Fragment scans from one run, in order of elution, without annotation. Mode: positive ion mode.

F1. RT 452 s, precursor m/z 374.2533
98.9845 1.00
106.9149 0.48
109.9458 0.43
115.0765 0.47
118.8617 0.45
144.1009 0.42
145.0504 0.81
148.1328 0.47
174.9924 0.54
321.2772 0.39
371.0891 0.42

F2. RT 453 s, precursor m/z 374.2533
123.1435 0.04
153.1158 0.05
167.0912 0.04
169.0689 0.04
199.0841 0.05
227.1750 0.08
233.1217 0.03
235.1370 0.03
251.2224 0.03
263.1526 0.05
271.1494 0.04
293.3056 0.04
297.2244 0.07
311.1331 0.47
311.8631 0.04
315.1999 0.06
316.2408 0.03
328.0956 0.06
329.1340 1.00
339.2783 0.03
356.3153 0.25
357.2557 0.23

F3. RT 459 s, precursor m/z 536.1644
104.1070 0.02
147.0654 0.05
149.0448 0.59
167.0553 0.11
184.0731 0.05
221.0839 0.11
223.0633 0.10
225.0427 0.03
239.0947 0.06
281.0511 0.84
299.0616 1.00
326.9652 0.07
341.0179 0.12
344.9760 0.21
355.0689 0.02
359.0282 0.14
415.0365 0.46
503.1044 0.02

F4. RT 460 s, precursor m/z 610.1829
147.0657 0.03
149.0447 0.49
167.0552 0.07
221.0841 0.54
225.0431 0.08
239.0946 0.25
266.9986 0.16
268.9778 0.04
281.0511 0.32
285.0096 1.00
299.0616 0.36
326.9652 0.04
339.0373 0.02
344.9762 0.15
355.0697 0.89
359.0302 0.03
400.9841 0.25
415.0370 0.08
418.9949 0.16
425.3258 0.06

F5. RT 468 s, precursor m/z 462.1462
381.2418 0.04
399.1732 0.15
417.2231 0.15
444.3063 0.14
445.1585 1.00
445.7881 0.04
453.7931 0.02

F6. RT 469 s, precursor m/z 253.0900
97.1128 0.03
123.0842 0.04
133.0048 0.02
137.1837 0.03
169.0518 0.05
171.0275 0.04
175.1414 0.03
177.1105 0.06
179.0415 0.03
183.1717 0.03
193.0351 0.15
195.0038 0.31
197.1255 0.12
207.2485 0.11
209.0794 0.03
210.8829 0.30
211.8996 0.04
217.2454 0.23
221.0526 0.05
225.1022 0.04
235.1692 1.00
236.0761 0.08

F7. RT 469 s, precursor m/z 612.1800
149.0446 0.79
151.0411 0.14
167.0547 0.13
221.0839 0.75
223.0795 0.30
239.0946 0.30
241.0915 0.14
266.9980 0.20
281.0508 0.35
282.0505 0.16
283.0477 0.28
285.0092 0.96
286.0082 0.24
287.0063 0.80
299.0612 0.48
300.0610 0.14
301.0592 0.28
355.0695 0.65
356.0701 0.39
357.0669 1.00
402.9825 0.32
420.9928 0.22

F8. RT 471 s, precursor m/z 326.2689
111.0724 0.02
163.1365 0.07
168.8041 0.03
175.0329 0.07
200.1102 0.02
205.1506 0.04
215.0207 0.03
238.2439 0.03
244.9358 0.02
250.9323 1.00
257.1497 0.02
263.1693 0.07
266.1282 0.07
267.0854 0.03
268.1755 0.02
281.1591 0.43
283.0611 0.05
284.1685 0.09
290.0991 0.04
294.3195 0.02
308.2032 0.34
309.1442 0.20

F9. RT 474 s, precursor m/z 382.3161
103.0331 1.00
175.1225 0.48
300.8118 0.03
309.1494 0.03
319.2776 0.09
322.2137 0.02
323.9926 0.06
336.3557 0.05
337.1955 0.34
364.2487 0.31
365.2251 0.11

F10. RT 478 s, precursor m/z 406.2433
99.0935 0.17
123.1013 0.22
139.0622 0.13
167.1196 0.12
187.0584 0.15
251.1865 0.13
255.0867 0.11
269.1158 0.12
271.1722 0.11
276.2162 0.99
283.1968 0.14
285.1007 0.14
325.2431 0.20
327.2041 0.16
343.1786 0.69
346.2719 0.20
348.2022 0.17
361.1037 0.70
364.9066 0.12
371.2527 0.19
388.1473 1.00
389.2278 0.41

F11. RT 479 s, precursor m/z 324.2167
184.1418 0.03
205.0528 0.02
206.2624 0.03
236.1293 0.02
264.1741 0.06
265.1935 0.03
266.2073 0.02
279.1052 1.00
279.9750 0.04
292.1378 0.03
306.1830 0.33
307.2005 0.18

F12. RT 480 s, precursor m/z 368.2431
166.1014 0.06
181.1864 0.07
198.1383 0.09
200.2412 0.11
202.0944 0.08
205.1092 0.11
242.0767 0.07
279.0944 0.09
291.1187 0.12
305.2016 0.25
308.3141 0.07
309.0762 0.26
310.2101 0.25
315.1903 0.08
323.1651 1.00
326.2498 0.09
327.0992 0.45
332.3755 0.15
338.2156 0.07
349.4161 0.52
350.2712 1.00
351.2772 0.49

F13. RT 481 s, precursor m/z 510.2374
184.0735 0.03
313.1194 0.03
331.1306 0.53
369.1826 0.08
377.0916 0.28
387.1933 0.71
409.1177 0.28
433.1538 1.00
447.1684 0.03
465.1799 0.68

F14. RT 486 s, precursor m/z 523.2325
239.1148 0.11
281.0364 0.11
293.2245 0.18
351.1816 0.09
392.2974 0.20
400.0579 0.09
401.2585 0.13
409.3463 0.10
425.2562 0.09
449.3279 0.13
457.0001 0.18
459.3905 0.15
460.3735 0.21
463.2442 0.10
465.1392 1.00
477.7726 0.23
478.5728 0.12
491.3615 0.19
494.8306 0.11
504.8139 0.29
505.4467 0.89
506.4141 0.31

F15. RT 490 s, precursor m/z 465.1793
258.9309 0.05
331.1831 0.04
377.0409 0.03
387.1699 0.68
409.1165 0.27
433.1192 1.00
434.0306 0.02
447.3954 0.03
448.2556 0.04

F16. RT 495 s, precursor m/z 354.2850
103.0700 1.00
175.0836 0.73
309.2578 0.06
336.3750 0.12
337.2615 0.34

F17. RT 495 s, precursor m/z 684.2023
147.0655 0.03
149.0448 0.30
167.0557 0.03
183.1598 0.02
207.0318 0.03
207.2322 0.02
221.0841 0.42
223.0634 0.05
225.0426 0.30
239.0948 0.15
267.0009 0.04
281.0506 0.13
285.0094 0.23
297.7568 0.03
299.0615 0.19
341.0178 0.77
355.0699 0.66
359.0284 1.00
400.9836 0.12
418.9946 0.07
429.0884 0.35
475.0056 0.06

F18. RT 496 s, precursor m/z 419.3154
149.0231 0.66
189.0312 0.54
205.9539 0.07
211.8045 0.06
245.0931 1.00
366.9538 0.06
402.2677 0.06

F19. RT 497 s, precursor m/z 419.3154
85.1103 0.22
123.1250 0.04
127.1187 0.93
149.0345 0.19
211.0721 0.05
245.1209 0.19
265.1402 0.05
274.2151 0.09
275.1276 1.00
293.1636 0.53
298.0384 0.09
301.2429 0.53
353.7308 0.04
356.2494 0.09
359.2817 0.09
363.1872 0.13
373.0509 0.04
374.2142 0.22
375.0176 0.11
378.8646 0.04
401.1961 0.28
402.1671 0.06

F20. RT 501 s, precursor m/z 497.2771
111.0978 1.00
313.1805 0.07
331.3118 0.06
366.4425 0.07
401.4282 0.12
411.1467 0.06
413.1374 0.09
416.3820 0.06
419.2273 0.36
434.2733 0.14
437.0732 0.10
439.1754 0.16
440.0903 0.06
441.2331 0.25
447.1844 0.08
451.1245 0.10
452.3575 0.29
461.2281 0.10
465.3044 0.22
467.2030 0.06
479.2023 0.75
480.2068 0.08

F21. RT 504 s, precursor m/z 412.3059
85.0616 0.11
103.1074 0.28
109.1030 0.07
135.1266 0.11
145.0415 0.24
175.1449 0.09
189.1974 0.08
191.2464 0.94
209.1767 0.31
215.2095 0.36
223.2679 0.09
227.1917 0.08
233.2375 0.41
234.0224 0.08
251.1601 0.09
335.2448 0.20
349.2249 0.39
352.1685 0.11
353.2377 0.42
367.2818 1.00
394.4070 0.42
395.3745 0.27

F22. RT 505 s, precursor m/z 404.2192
161.0702 0.07
165.1114 0.09
169.0657 0.09
183.0330 0.05
195.1327 0.09
241.0182 0.06
245.0426 0.08
274.1685 0.07
285.1418 0.05
323.1946 0.21
325.1210 0.07
330.2515 0.11
333.3901 0.07
341.1414 1.00
344.0000 0.08
359.1894 0.67
359.8994 0.10
368.0953 0.06
369.2014 0.06
372.3773 0.05
386.1827 0.49
387.2118 0.16

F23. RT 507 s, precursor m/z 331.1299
101.0545 0.05
175.0816 0.71
176.9812 0.04
181.0551 0.07
226.9317 0.12
231.0273 0.36
232.1329 0.03
252.2089 0.02
252.9373 0.22
254.9549 0.13
271.1749 0.19
275.0259 1.00
275.8247 0.05
286.2237 0.05
289.9984 0.02
301.1328 0.02
313.2538 0.16
314.1311 0.03

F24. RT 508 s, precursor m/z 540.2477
179.0464 0.03
181.0256 0.04
195.0416 0.03
209.0568 0.03
283.1088 0.04
313.1197 0.13
369.1824 0.33
439.1276 0.55
495.1898 1.00

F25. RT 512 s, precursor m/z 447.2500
99.0912 0.10
141.0778 0.35
149.0478 0.05
289.0527 0.42
307.0944 0.16
384.0046 0.02
391.1355 1.00
392.0019 0.06
402.2661 0.03
429.2888 0.08
430.2723 0.05
431.1028 0.45

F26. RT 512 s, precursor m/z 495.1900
127.0155 0.04
179.0464 0.04
181.0259 0.07
195.0412 0.06
209.0571 0.03
255.1704 0.03
283.1089 0.08
313.1197 0.23
369.1826 0.53
383.0656 0.03
439.1278 0.76
495.1899 1.00

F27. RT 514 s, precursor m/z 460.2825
141.0635 0.03
165.1039 0.06
169.1191 0.04
181.1648 0.04
214.8906 0.03
265.3177 0.04
283.3143 0.05
330.2040 0.03
337.3520 0.04
341.3174 0.07
355.1111 0.03
369.2916 0.03
379.3087 0.08
386.3917 0.04
397.2915 0.37
404.2408 0.05
415.2406 1.00
416.2853 0.03
417.2412 0.04
425.0532 0.05
442.3573 0.18
443.1476 0.12

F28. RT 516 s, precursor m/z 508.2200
122.0882 0.04
141.0873 0.04
201.0597 0.05
241.2529 0.05
267.1097 0.05
321.0996 0.07
326.3657 0.04
341.3477 0.05
360.3708 0.05
378.3553 0.05
421.3647 0.47
422.0590 0.07
445.2780 0.19
450.0703 0.12
462.1558 0.13
463.2199 1.00
465.1373 0.12
490.2524 0.59
491.3693 0.29
497.4803 0.06
499.4939 0.08
508.2248 0.14

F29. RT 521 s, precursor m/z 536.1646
147.0657 0.06
149.0447 0.61
167.0552 0.11
184.0728 0.04
221.0839 0.12
223.0631 0.10
225.0427 0.04
239.0944 0.06
281.0509 0.87
299.0615 1.00
326.9657 0.07
341.0178 0.11
344.9759 0.24
355.0705 0.03
359.0281 0.17
415.0362 0.49
503.1033 0.02

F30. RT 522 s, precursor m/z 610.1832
115.1228 0.05
147.0649 0.04
149.0447 0.42
167.0555 0.09
221.0839 0.56
225.0426 0.06
239.0945 0.21
266.9986 0.16
268.9785 0.04
281.0508 0.36
285.0094 0.94
299.0615 0.38
326.9647 0.05
339.0391 0.04
344.9760 0.16
355.0693 1.00
359.0282 0.02
400.9842 0.28
415.0369 0.08
418.9951 0.14
425.3261 0.07

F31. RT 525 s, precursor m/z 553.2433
123.1654 0.09
239.1395 0.12
249.1032 0.07
372.0606 0.10
392.9333 0.09
421.2573 0.08
423.9557 0.09
436.0274 0.10
455.3607 0.09
465.2161 0.12
467.4270 0.15
471.3162 0.10
480.2124 0.10
487.1056 0.11
490.3969 0.22
493.6730 0.08
495.2083 1.00
497.2619 0.08
508.1657 0.29
534.2861 0.11
535.4092 0.44
536.4389 0.24

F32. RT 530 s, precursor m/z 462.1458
381.3027 0.03
387.2416 0.03
399.3295 0.09
402.2290 0.02
405.1843 0.03
406.2020 0.08
417.1566 0.12
444.1210 0.11
445.1216 1.00
446.1804 0.03
453.8719 0.02

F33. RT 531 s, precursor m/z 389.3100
84.9883 0.12
145.0174 0.19
146.0489 0.07
164.0511 0.04
191.2143 0.03
192.1784 0.05
209.2232 0.04
210.2088 0.07
222.0652 0.04
228.2547 0.04
279.2263 0.03
311.1657 0.05
312.2708 0.27
326.2566 0.05
329.2279 0.16
330.2398 0.42
331.1762 0.07
332.1216 0.35
333.1196 1.00
344.2375 0.21
371.2896 0.17
372.2589 0.05

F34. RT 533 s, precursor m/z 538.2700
149.0447 0.72
150.0439 0.08
151.0416 0.19
167.0549 0.12
184.0732 0.09
221.0833 0.11
223.0637 0.10
281.0508 0.61
282.0515 0.30
283.0478 0.69
299.0611 0.69
300.0619 0.35
301.0586 0.99
343.0152 0.18
344.9764 0.06
346.9737 0.14
359.0257 0.10
361.0264 0.18
415.0356 0.09
416.0352 0.19
417.0340 1.00
505.1000 0.12

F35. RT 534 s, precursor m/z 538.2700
281.0368 0.10
281.9625 0.04
283.0099 0.10
465.1900 0.11
475.3158 0.02
493.1748 0.06
505.1106 0.34
521.0755 1.00
521.8115 0.05

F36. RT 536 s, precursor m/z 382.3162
103.0316 1.00
164.1413 0.02
175.0707 0.59
222.2274 0.02
319.3747 0.02
320.2887 0.03
322.3564 0.02
337.1573 0.30
338.0457 0.04
364.3893 0.21
365.4192 0.05

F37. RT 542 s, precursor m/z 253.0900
127.0574 0.04
135.1124 0.05
141.1574 0.03
153.1740 0.04
165.1636 0.04
169.0547 0.06
171.1152 0.05
175.0235 0.04
177.2195 0.04
189.1334 0.04
193.0565 0.09
194.9522 0.13
197.0792 0.04
207.2307 0.12
209.1423 0.06
211.1033 0.27
211.9428 0.03
217.2226 0.28
221.1277 0.04
225.1452 0.05
235.2042 1.00
236.1224 0.05

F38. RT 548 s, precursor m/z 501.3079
115.0770 1.00
194.9686 0.04
281.1822 0.05
297.2111 0.13
386.9198 0.04
416.7131 0.04
420.3841 0.09
427.9461 0.08
438.2314 0.17
439.1936 0.04
440.3363 0.04
441.1624 0.08
443.2685 0.06
445.3336 0.06
455.7485 0.07
456.3965 0.15
459.0107 0.09
466.0162 0.07
483.1899 0.29
484.3473 0.25
485.1400 0.06
501.3006 0.05

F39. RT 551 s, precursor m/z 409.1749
124.0236 0.04
189.1697 0.05
195.1941 0.04
203.1358 0.03
223.2126 0.04
237.1232 0.06
295.2488 0.08
321.2831 0.04
323.2571 0.07
328.3885 0.05
346.2022 0.18
349.0987 0.12
350.3491 0.11
351.1326 0.05
363.3388 0.09
364.2350 0.24
373.3409 0.18
374.3873 0.06
377.1522 0.08
391.2439 1.00
392.2244 0.12
400.9063 0.04

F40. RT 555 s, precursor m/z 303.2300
161.1776 0.04
167.0878 0.03
169.0740 0.03
175.1721 0.06
183.0968 0.05
184.9160 0.02
187.1361 0.06
189.0916 0.04
201.0914 0.13
203.2341 0.03
207.1571 0.03
215.1297 0.04
219.1434 0.04
233.1813 0.03
241.2355 0.02
243.1520 0.08
247.1808 0.05
257.1505 0.11
259.0648 0.03
267.2052 0.31
285.1638 1.00
286.1995 0.02

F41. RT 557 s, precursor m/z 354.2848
103.0441 1.00
175.0184 0.67
175.7940 0.02
309.1617 0.10
336.3442 0.09
337.1838 0.39

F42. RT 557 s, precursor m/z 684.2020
108.0959 0.03
147.0656 0.03
149.0448 0.57
167.0549 0.09
207.0335 0.03
221.0840 0.46
223.0641 0.06
225.0427 0.42
239.0947 0.20
266.9990 0.07
281.0513 0.19
285.0094 0.43
299.0611 0.18
324.9865 0.08
341.0179 0.72
342.9971 0.04
355.0701 0.27
359.0283 1.00
400.9824 0.13
418.9933 0.09
429.0891 0.06
445.6559 0.03

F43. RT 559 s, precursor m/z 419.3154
127.0774 0.66
149.0026 0.13
167.0321 0.03
265.2928 0.17
272.1257 0.02
275.0907 1.00
275.7207 0.03
281.3491 0.02
283.2953 0.03
289.3212 0.04
293.2067 0.41
299.1467 0.03
337.1934 0.03
341.4134 0.02
356.3019 0.13
359.1436 0.07
361.0286 0.06
374.3484 0.13
377.9841 0.03
383.2714 0.03
401.1699 0.28
402.3107 0.10

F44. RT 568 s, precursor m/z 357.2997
113.1492 0.09
115.1206 0.32
133.0881 0.20
227.1964 0.14
244.1446 0.04
245.2069 1.00
257.1665 0.03
269.1094 0.06
283.3351 0.05
294.3111 0.06
295.2331 0.03
297.0938 0.06
298.2154 0.07
299.1527 0.05
312.0822 0.16
313.0872 0.05
316.1211 0.04
321.3153 0.03
327.9828 0.04
339.2439 0.16
340.2141 0.14
341.0335 0.03

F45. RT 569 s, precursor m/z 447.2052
165.0310 0.10
241.0619 0.04
297.1249 0.08
353.1874 0.53
391.1431 0.28
447.2057 1.00

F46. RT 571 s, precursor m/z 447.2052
85.0925 0.04
141.0314 0.14
273.2625 0.03
289.1523 0.22
307.1872 0.08
311.2467 0.02
335.0522 0.03
353.1769 0.57
354.0635 0.03
391.1738 1.00
392.0769 0.05
402.2622 0.02
429.2741 0.07
431.1654 0.23

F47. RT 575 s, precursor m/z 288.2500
106.0863 1.00
177.0672 0.06
178.0708 0.17
227.2003 0.41
270.2428 0.04
288.2530 0.20

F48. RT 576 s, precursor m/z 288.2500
106.0656 1.00
178.0420 0.04
226.2779 0.03
227.2174 0.26
228.0455 0.04
243.1510 0.03
243.9224 0.03
253.1982 0.03
270.1854 0.22
271.1422 0.16

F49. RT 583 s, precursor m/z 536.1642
147.0653 0.05
149.0448 0.59
167.0553 0.11
184.0728 0.02
221.0839 0.13
223.0631 0.10
225.0424 0.04
239.0942 0.05
281.0510 0.81
299.0616 1.00
326.9651 0.09
341.0180 0.11
344.9762 0.25
355.0710 0.03
359.0285 0.16
415.0363 0.46
503.1067 0.03

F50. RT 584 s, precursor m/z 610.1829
147.0656 0.06
149.0448 0.45
167.0552 0.09
221.0840 0.60
225.0429 0.07
239.0944 0.26
266.9984 0.16
268.9779 0.05
281.0511 0.34
285.0096 1.00
299.0615 0.38
326.9657 0.04
339.0366 0.03
344.9757 0.15
355.0695 0.88
400.9846 0.28
415.0361 0.07
418.9954 0.13
425.1126 0.06
425.3255 0.04
481.1713 0.04

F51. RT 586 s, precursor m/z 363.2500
148.9843 0.18
209.0613 0.03
247.0460 1.00
265.2103 0.10
281.0753 0.04
300.2999 0.03
303.0518 0.05
304.0406 0.02
305.0806 0.05
306.2975 0.02
317.3144 0.06
318.2103 0.07
319.3275 0.02
320.1400 0.03
321.0159 0.03
321.8622 0.04
327.1791 0.04
345.1881 0.22
346.1631 0.11

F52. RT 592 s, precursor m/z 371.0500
116.9679 0.14
118.9836 0.02
159.0146 0.02
161.0304 0.02
192.8968 0.02
195.0357 1.00
268.9493 0.08
310.9969 0.10
311.2218 0.08
329.0071 0.11
353.0438 0.04
371.0549 0.06

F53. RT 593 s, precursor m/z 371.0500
85.0190 0.03
111.1071 0.07
128.9740 0.27
147.0553 0.22
194.9664 0.07
209.1442 0.05
241.1645 0.36
255.1585 0.03
259.0869 1.00
268.2113 0.09
268.9560 0.04
295.0003 0.07
308.3626 0.06
311.1317 0.37
312.1943 0.09
313.2002 0.03
315.1527 0.14
325.2397 0.06
326.2577 0.12
329.0013 0.48
353.0822 0.24
355.0855 0.40

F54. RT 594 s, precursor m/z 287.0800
162.0701 0.02
176.9871 1.00
187.1325 0.04
195.0967 0.04
203.1276 0.03
205.0603 0.06
219.0328 0.02
223.0736 0.04
224.9334 0.07
226.1630 0.05
227.1513 0.06
229.1317 0.06
231.1281 0.06
241.1697 0.05
242.0553 0.12
243.1892 0.04
244.1932 0.05
245.2645 0.04
250.2311 0.02
268.2991 0.04
269.1926 0.31
270.2697 0.15

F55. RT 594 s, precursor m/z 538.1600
149.0447 0.93
151.0417 0.27
167.0553 0.19
221.0850 0.15
223.0640 0.10
225.0594 0.08
239.0935 0.09
281.0509 0.68
282.0516 0.32
283.0480 0.74
299.0616 0.81
300.0618 0.41
301.0587 1.00
328.9633 0.09
343.0152 0.17
344.9754 0.10
346.9742 0.29
359.0266 0.10
361.0255 0.20
415.0372 0.09
416.0363 0.13
417.0349 0.89

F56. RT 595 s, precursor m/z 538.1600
281.0177 0.08
282.0513 0.07
283.0475 0.11
493.2357 0.06
504.3560 0.02
505.1707 0.37
519.8568 0.04
521.1248 1.00

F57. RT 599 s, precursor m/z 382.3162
87.0868 0.02
103.0749 1.00
119.1337 0.03
175.0458 0.57
175.7924 0.03
209.2206 0.03
300.9260 0.02
319.2442 0.06
322.0373 0.02
324.2178 0.04
337.2705 0.31
338.0295 0.02
346.3344 0.03
364.2834 0.21
365.3310 0.18

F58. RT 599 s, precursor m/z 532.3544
319.1092 0.05
375.1719 1.00
431.2343 0.75
487.2966 0.27
532.3541 0.04

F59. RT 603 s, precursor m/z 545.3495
195.1907 0.12
210.1556 0.13
275.3213 0.12
343.2281 0.17
360.2594 0.12
419.1894 0.10
424.3120 0.11
429.2889 0.16
460.9472 0.12
463.4999 0.16
469.1932 0.10
471.2938 0.15
481.3413 0.14
482.3380 0.63
485.1624 0.15
487.2091 0.20
500.1789 0.66
500.8361 0.10
502.2260 0.12
509.1738 0.21
527.3091 1.00
536.4430 0.17

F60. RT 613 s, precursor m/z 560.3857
123.1059 0.10
184.1596 0.12
229.1124 0.13
277.2661 0.14
321.2664 0.15
427.5218 0.14
430.3497 0.13
439.3673 0.11
447.2647 0.10
461.2958 0.67
479.3512 0.12
487.4142 0.24
497.4460 0.95
501.2296 0.11
502.1844 0.15
507.7034 0.10
515.4174 0.69
517.1723 0.11
525.2111 0.15
532.5569 0.10
542.3956 1.00
543.4092 0.70

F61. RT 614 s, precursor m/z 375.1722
263.0467 0.48
319.1095 1.00
375.1721 0.51

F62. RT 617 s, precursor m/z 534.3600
432.2649 0.08
433.2665 0.19
461.2986 0.03
487.7775 0.02
488.4694 0.17
489.3702 1.00

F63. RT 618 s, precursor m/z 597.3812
195.0161 0.18
269.3263 0.17
309.1328 0.28
335.3012 0.17
341.0508 0.21
356.1825 0.17
379.2107 0.19
411.4384 0.16
471.2358 0.24
483.2140 0.39
492.4514 0.21
507.1895 0.18
511.3527 0.16
515.3790 0.20
537.4237 0.43
539.5356 0.91
549.9708 0.19
551.3085 0.17
552.5156 0.86
561.7774 0.58
579.3354 1.00
580.2223 0.70

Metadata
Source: Mus musculus
Acquired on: LTQ Orbitrap Velos
Material: lung
Treatment: mock infection (PBS)
Method: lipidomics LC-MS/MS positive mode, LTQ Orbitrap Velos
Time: 1 days
Project: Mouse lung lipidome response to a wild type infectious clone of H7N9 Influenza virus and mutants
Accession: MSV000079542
